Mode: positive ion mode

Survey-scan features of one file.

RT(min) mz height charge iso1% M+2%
17.50 696.684 3.3e1 - - -
17.50 510.503 3.2e1 - - -
17.50 532.491 2.9e1 - - -
17.50 665.681 2.8e1 - - -
17.50 625.533 2.7e1 - - -
17.50 406.336 2.6e1 - - -
17.50 662.464 2.1e1 - - -
17.50 327.256 1.7e1 - - -
17.50 571.493 3.0e1 - - -
17.50 545.487 2.5e1 - - -
17.50 355.280 1.2e1 - - -
17.51 574.543 4.2e1 - - -
17.51 313.243 3.2e1 - - -
17.51 525.523 2.8e1 - - -
17.51 521.487 2.8e1 - - -
17.51 597.502 2.3e1 - - -
17.51 677.470 1.5e1 - - -
17.51 421.348 1.3e1 - - -
17.52 182.194 5.1e1 - - -
17.52 536.519 4.6e1 - - -
17.52 357.269 3.4e1 - - -
17.52 661.634 3.1e1 - - -
17.52 129.994 1.9e1 - - -
17.53 591.561 5.1e1 - - -
17.53 663.655 4.4e1 - - -
17.53 587.527 4.4e1 - - -
17.53 706.729 3.9e1 - - -
17.53 443.327 3.7e1 - - -
17.53 556.588 3.1e1 - - -
17.53 559.502 3.0e1 - - -
17.53 487.378 2.6e1 - - -
17.53 498.507 2.1e1 - - -
17.53 493.448 1.8e1 - - -
17.53 124.090 1.8e1 - - -
17.53 491.433 1.7e1 - - -
17.54 750.530 5.2e1 1 57 -
17.54 595.609 4.8e1 - - -
17.54 623.631 3.7e1 - - -
17.54 625.659 2.7e1 - - -
17.54 496.495 2.7e1 - - -
17.54 406.331 2.7e1 - - -
17.54 726.689 2.5e1 - - -
17.54 366.330 1.0e1 - - -
17.55 577.554 4.7e1 - - -
17.55 589.554 4.2e1 - - -
17.55 702.676 4.1e1 - - -
17.55 675.668 2.5e1 - - -
17.55 738.691 2.2e1 - - -
17.55 450.405 1.4e1 - - -
17.56 678.682 4.9e1 - - -
17.56 553.547 4.4e1 - - -
17.56 565.553 4.2e1 - - -
17.56 102.130 3.3e1 - - -
17.56 684.640 3.2e1 - - -
17.56 547.488 2.8e1 - - -
17.56 518.474 2.7e1 - - -
17.56 526.435 1.3e1 - - -
17.56 641.580 3.7e1 - - -
17.56 217.111 2.7e1 - - -
17.56 709.519 2.2e1 - - -
17.56 129.990 2.1e1 - - -
17.56 717.720 2.1e1 - - -
17.57 666.683 4.2e1 - - -
17.57 626.651 2.2e1 - - -
17.57 495.467 2.0e1 - - -
17.57 393.291 1.6e1 - - -
17.58 672.646 4.3e1 - - -
17.58 522.504 3.5e1 - - -
17.58 443.341 3.2e1 - - -
17.58 584.622 2.4e1 - - -
17.58 532.492 2.3e1 - - -
17.58 171.190 2.1e1 - - -
17.58 102.091 2.0e1 - - -
17.58 261.142 1.8e1 - - -
17.58 701.682 1.8e1 - - -
17.58 355.288 1.6e1 - - -
17.58 733.549 1.4e1 - - -
17.58 331.216 1.4e1 - - -
17.59 145.990 3.7e1 - - -
17.59 730.697 3.0e1 - - -
17.60 688.671 4.7e1 - - -
17.60 567.566 4.4e1 - - -
17.60 357.265 4.2e1 - - -
17.60 599.527 3.4e1 - - -
17.60 520.483 2.8e1 - - -
17.60 583.599 2.6e1 - - -
17.60 497.490 1.6e1 - - -
17.60 149.939 1.4e1 - - -
17.61 445.324 3.7e1 - - -
17.61 549.509 3.5e1 - - -
17.61 765.537 2.7e1 - - -
17.61 415.297 2.2e1 - - -
17.61 719.706 1.8e1 - - -
17.61 158.971 5.2e1 - - -
17.61 764.537 2.8e1 - - -
17.61 670.624 2.7e1 - - -
17.61 638.556 2.4e1 - - -
17.61 135.007 1.7e1 - - -
17.62 665.674 3.8e1 - - -
17.62 129.992 3.6e1 - - -
